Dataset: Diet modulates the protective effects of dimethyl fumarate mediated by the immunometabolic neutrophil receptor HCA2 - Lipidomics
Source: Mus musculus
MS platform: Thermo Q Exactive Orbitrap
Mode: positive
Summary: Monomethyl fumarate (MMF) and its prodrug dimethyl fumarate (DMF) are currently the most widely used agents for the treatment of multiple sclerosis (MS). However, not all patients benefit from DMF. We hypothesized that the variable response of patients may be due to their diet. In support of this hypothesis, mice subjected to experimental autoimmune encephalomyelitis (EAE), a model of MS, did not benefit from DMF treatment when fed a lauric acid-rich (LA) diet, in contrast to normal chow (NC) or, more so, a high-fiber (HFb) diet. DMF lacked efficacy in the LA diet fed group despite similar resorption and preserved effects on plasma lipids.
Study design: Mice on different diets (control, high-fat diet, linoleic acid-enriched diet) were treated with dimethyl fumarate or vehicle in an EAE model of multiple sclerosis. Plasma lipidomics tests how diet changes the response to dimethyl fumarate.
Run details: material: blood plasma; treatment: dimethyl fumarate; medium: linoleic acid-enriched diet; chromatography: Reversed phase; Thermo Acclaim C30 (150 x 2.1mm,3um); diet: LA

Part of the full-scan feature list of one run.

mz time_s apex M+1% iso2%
1991.518 765 3.0e6 - -
2412.835 765 2.6e6 - -
1601.721 765 1.9e6 - -
1206.917 765 1.7e6 - -
1981.013 768 7.5e6 179 -
2244.491 768 4.4e6 117 84
2373.323 768 2.4e6 77 -
2372.319 768 8.7e5 - -
2363.830 772 1.3e7 211 -
2364.336 772 9.4e6 297 -
1587.212 772 8.7e6 171 -
2366.844 772 8.4e6 36 -
2781.132 772 8.0e6 104 -
2780.619 772 6.9e6 108 -
1193.412 772 6.8e6 149 -
1970.027 772 6.5e6 234 -
1577.015 772 6.0e6 - -
1542.180 772 5.9e6 94 59
1576.442 772 5.2e6 106 -
2374.825 772 3.8e6 264 -
1516.165 772 3.4e6 96 48
1577.401 772 3.3e6 - -
851.632 772 3.1e6 - -
394.051 772 2.9e6 - -
850.634 772 2.9e6 - -
394.302 772 2.5e6 - -
265.199 772 2.1e6 - -
636.556 772 1.7e6 - -
265.311 772 1.6e6 - -
1546.179 772 1.1e6 - -
2008.028 772 1.1e6 - -
1997.998 772 1.0e6 - -
826.631 776 1.0e7 54 14
754.572 776 6.1e6 - -
788.779 776 3.7e6 - -
728.561 776 3.7e6 - -
2006.525 776 3.5e6 63 -
1990.007 776 3.0e6 48 -
1990.509 776 3.0e6 - -
2378.824 776 2.3e6 - -
